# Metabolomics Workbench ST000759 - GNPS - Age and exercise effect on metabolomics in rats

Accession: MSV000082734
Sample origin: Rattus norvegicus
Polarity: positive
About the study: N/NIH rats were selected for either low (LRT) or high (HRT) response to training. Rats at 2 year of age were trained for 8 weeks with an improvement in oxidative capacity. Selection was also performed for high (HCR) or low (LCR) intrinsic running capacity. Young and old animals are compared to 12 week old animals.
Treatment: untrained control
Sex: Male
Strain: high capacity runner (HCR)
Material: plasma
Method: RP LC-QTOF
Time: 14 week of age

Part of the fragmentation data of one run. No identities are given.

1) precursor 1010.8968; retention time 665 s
| MZ | Int. |
| ----- | ----- |
| 599.501 | 125 |
| 627.530 | 24 |
| 685.610 | 16 |
| 688.630 | 16 |
| 689.634 | 24 |
| 711.623 | 27 |
| 713.641 | 237 |
| 715.655 | 13 |
| 993.877 | 126 |
| 1010.903 | 999 |

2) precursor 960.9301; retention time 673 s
| MZ | Int. |
| ----- | ----- |
| 577.517 | 780 |
| 603.533 | 188 |
| 605.549 | 197 |
| 631.564 | 82 |
| 633.580 | 173 |
| 659.595 | 226 |
| 661.610 | 999 |
| 663.627 | 112 |
| 687.626 | 741 |
| 943.866 | 101 |

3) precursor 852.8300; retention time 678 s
| MZ | Int. |
| ----- | ----- |
| 537.484 | 156 |
| 551.522 | 215 |
| 565.547 | 76 |
| 579.517 | 82 |
| 579.567 | 999 |
| 593.585 | 664 |
| 607.596 | 41 |
| 817.662 | 45 |
| 835.810 | 139 |
| 852.828 | 672 |

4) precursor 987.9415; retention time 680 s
| MZ | Int. |
| ----- | ----- |
| 575.500 | 120 |
| 576.503 | 163 |
| 601.515 | 483 |
| 602.519 | 743 |
| 687.624 | 376 |
| 688.628 | 807 |
| 689.640 | 452 |
| 690.643 | 999 |
| 714.644 | 219 |
| 970.881 | 263 |

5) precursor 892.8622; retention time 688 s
| MZ | Int. |
| ----- | ----- |
| 577.516 | 160 |
| 591.567 | 179 |
| 593.584 | 783 |
| 605.547 | 57 |
| 619.596 | 920 |
| 621.614 | 122 |
| 827.655 | 57 |
| 857.699 | 69 |
| 875.835 | 172 |
| 892.861 | 999 |

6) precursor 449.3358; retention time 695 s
| MZ | Int. |
| ----- | ----- |
| 59.063 | 422 |
| 88.114 | 39 |
| 102.129 | 37 |
| 449.340 | 999 |

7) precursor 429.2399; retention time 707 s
| MZ | Int. |
| ----- | ----- |
| 88.114 | 58 |
| 102.128 | 45 |
| 149.099 | 33 |
| 163.114 | 25 |
| 165.093 | 120 |
| 205.123 | 22 |
| 219.138 | 29 |
| 308.960 | 22 |
| 401.338 | 31 |
| 429.240 | 999 |

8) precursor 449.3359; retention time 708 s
| MZ | Int. |
| ----- | ----- |
| 59.063 | 421 |
| 88.114 | 22 |
| 102.129 | 39 |
| 350.345 | 28 |
| 362.208 | 17 |
| 366.185 | 18 |
| 367.166 | 17 |
| 389.333 | 20 |
| 449.340 | 999 |

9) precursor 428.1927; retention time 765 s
| MZ | Int. |
| ----- | ----- |
| 88.114 | 630 |
| 102.129 | 999 |
| 343.131 | 73 |
| 345.988 | 56 |
| 367.948 | 49 |
| 428.197 | 719 |

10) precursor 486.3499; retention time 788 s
| MZ | Int. |
| ----- | ----- |
| 88.114 | 376 |
| 102.128 | 31 |
| 399.243 | 30 |
| 426.167 | 18 |
| 486.352 | 999 |

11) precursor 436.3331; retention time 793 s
| MZ | Int. |
| ----- | ----- |
| 88.114 | 344 |
| 102.128 | 196 |
| 149.023 | 865 |
| 167.033 | 156 |
| 263.055 | 65 |
| 271.973 | 58 |
| 279.160 | 172 |
| 348.032 | 54 |
| 391.283 | 999 |
| 419.314 | 144 |

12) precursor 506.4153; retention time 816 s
| MZ | Int. |
| ----- | ----- |
| 88.113 | 308 |
| 102.129 | 55 |
| 116.144 | 999 |
| 506.419 | 578 |

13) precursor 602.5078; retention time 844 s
| MZ | Int. |
| ----- | ----- |
| 88.113 | 999 |
| 133.086 | 57 |
| 212.117 | 144 |
| 416.256 | 159 |
| 417.260 | 170 |
| 525.210 | 54 |
| 537.263 | 54 |
| 585.447 | 57 |

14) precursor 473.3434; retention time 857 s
| MZ | Int. |
| ----- | ----- |
| 413.264 | 999 |
| 473.341 | 890 |

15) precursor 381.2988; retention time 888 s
| MZ | Int. |
| ----- | ----- |
| 88.114 | 70 |
| 102.129 | 108 |
| 103.132 | 34 |
| 260.958 | 66 |
| 279.095 | 16 |
| 280.098 | 64 |
| 320.927 | 15 |
| 320.948 | 39 |
| 321.015 | 27 |
| 381.297 | 999 |

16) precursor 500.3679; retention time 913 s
| MZ | Int. |
| ----- | ----- |
| 88.114 | 63 |
| 102.129 | 224 |
| 357.148 | 33 |
| 374.976 | 16 |
| 415.270 | 31 |
| 440.233 | 21 |
| 465.284 | 59 |
| 483.349 | 102 |
| 483.441 | 44 |
| 500.372 | 999 |

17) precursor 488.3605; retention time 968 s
| MZ | Int. |
| ----- | ----- |
| 88.113 | 67 |
| 102.130 | 19 |
| 133.088 | 38 |
| 165.092 | 28 |
| 233.190 | 25 |
| 277.216 | 44 |
| 359.208 | 144 |
| 453.351 | 17 |
| 471.328 | 344 |
| 488.353 | 999 |

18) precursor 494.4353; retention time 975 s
| MZ | Int. |
| ----- | ----- |
| 88.113 | 116 |
| 102.129 | 999 |
| 103.132 | 451 |
| 104.135 | 52 |

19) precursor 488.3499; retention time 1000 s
| MZ | Int. |
| ----- | ----- |
| 88.113 | 56 |
| 102.130 | 26 |
| 121.064 | 14 |
| 133.085 | 21 |
| 177.115 | 21 |
| 233.190 | 19 |
| 277.215 | 44 |
| 359.204 | 117 |
| 471.330 | 335 |
| 488.356 | 999 |

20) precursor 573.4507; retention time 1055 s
| MZ | Int. |
| ----- | ----- |
| 59.063 | 999 |
| 88.113 | 112 |
| 413.267 | 139 |
| 415.272 | 195 |
| 453.188 | 197 |
| 513.151 | 155 |
| 513.202 | 155 |
| 513.243 | 155 |
| 538.488 | 159 |
| 556.419 | 81 |

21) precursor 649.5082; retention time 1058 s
| MZ | Int. |
| ----- | ----- |
| 88.113 | 158 |
| 562.399 | 999 |

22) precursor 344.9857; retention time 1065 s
| MZ | Int. |
| ----- | ----- |
| 104.993 | 225 |
| 180.978 | 48 |
| 181.014 | 364 |
| 225.007 | 81 |
| 241.071 | 77 |
| 262.981 | 917 |
| 263.015 | 48 |
| 285.064 | 82 |
| 328.081 | 205 |
| 344.984 | 999 |

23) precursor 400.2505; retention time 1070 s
| MZ | Int. |
| ----- | ----- |
| 88.113 | 999 |
| 400.247 | 492 |

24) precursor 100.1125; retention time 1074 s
| MZ | Int. |
| ----- | ----- |
| 55.058 | 999 |
| 83.087 | 789 |
| 100.114 | 947 |

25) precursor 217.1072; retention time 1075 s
| MZ | Int. |
| ----- | ----- |
| 54.988 | 57 |
| 98.976 | 707 |
| 114.917 | 43 |
| 118.087 | 102 |
| 155.074 | 106 |
| 156.928 | 91 |
| 157.015 | 253 |
| 158.017 | 41 |
| 173.078 | 59 |
| 217.105 | 999 |

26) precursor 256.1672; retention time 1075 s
| MZ | Int. |
| ----- | ----- |
| 84.083 | 91 |
| 105.033 | 253 |
| 127.087 | 435 |
| 133.084 | 79 |
| 155.083 | 109 |
| 163.075 | 605 |
| 197.090 | 92 |
| 214.153 | 260 |
| 239.135 | 999 |
| 256.167 | 643 |

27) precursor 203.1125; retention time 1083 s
| MZ | Int. |
| ----- | ----- |
| 82.999 | 939 |
| 101.009 | 716 |
| 111.005 | 41 |
| 143.018 | 132 |
| 143.055 | 999 |
| 161.064 | 63 |
| 203.112 | 383 |

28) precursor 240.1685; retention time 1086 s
| MZ | Int. |
| ----- | ----- |
| 84.082 | 87 |
| 85.041 | 423 |
| 127.087 | 999 |
| 153.103 | 57 |
| 180.978 | 154 |
| 195.123 | 68 |
| 198.092 | 148 |
| 198.123 | 84 |
| 223.119 | 91 |
| 240.170 | 344 |

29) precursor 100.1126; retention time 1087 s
| MZ | Int. |
| ----- | ----- |
| 55.058 | 999 |
| 83.088 | 793 |
| 100.114 | 971 |

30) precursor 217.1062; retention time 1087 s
| MZ | Int. |
| ----- | ----- |
| 98.977 | 999 |
| 114.917 | 96 |
| 118.084 | 41 |
| 157.018 | 543 |
| 158.013 | 75 |
| 158.946 | 45 |
| 173.080 | 42 |
| 217.104 | 649 |

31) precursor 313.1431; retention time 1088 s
| MZ | Int. |
| ----- | ----- |
| 65.041 | 50 |
| 91.056 | 895 |
| 121.028 | 103 |
| 149.023 | 999 |
| 205.086 | 322 |
| 313.144 | 415 |

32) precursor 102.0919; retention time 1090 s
| MZ | Int. |
| ----- | ----- |
| 60.048 | 999 |
| 60.084 | 541 |
| 102.092 | 538 |

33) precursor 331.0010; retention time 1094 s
| MZ | Int. |
| ----- | ----- |
| 91.056 | 444 |
| 92.059 | 279 |
| 98.985 | 721 |
| 149.024 | 667 |
| 150.026 | 401 |
| 176.990 | 352 |
| 206.089 | 295 |
| 252.996 | 327 |
| 314.147 | 999 |
| 331.001 | 612 |

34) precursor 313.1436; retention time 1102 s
| MZ | Int. |
| ----- | ----- |
| 91.055 | 784 |
| 149.023 | 999 |
| 205.084 | 308 |
| 253.042 | 46 |
| 296.189 | 51 |
| 313.144 | 490 |

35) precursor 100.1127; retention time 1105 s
| MZ | Int. |
| ----- | ----- |
| 55.057 | 999 |
| 83.087 | 841 |
| 100.113 | 918 |

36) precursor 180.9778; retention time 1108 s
| MZ | Int. |
| ----- | ----- |
| 61.067 | 666 |
| 79.077 | 148 |
| 98.975 | 122 |
| 102.968 | 121 |
| 103.112 | 169 |
| 121.123 | 999 |
| 139.053 | 159 |
| 139.091 | 168 |
| 163.027 | 81 |
| 180.978 | 800 |

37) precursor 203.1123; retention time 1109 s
| MZ | Int. |
| ----- | ----- |
| 82.999 | 957 |
| 101.009 | 738 |
| 111.005 | 63 |
| 143.018 | 118 |
| 143.055 | 999 |
| 161.066 | 86 |
| 203.112 | 413 |

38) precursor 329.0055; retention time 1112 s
| MZ | Int. |
| ----- | ----- |
| 88.113 | 41 |
| 98.985 | 999 |
| 174.992 | 426 |
| 176.988 | 232 |
| 251.000 | 204 |
| 252.996 | 393 |
| 270.148 | 40 |
| 329.005 | 976 |
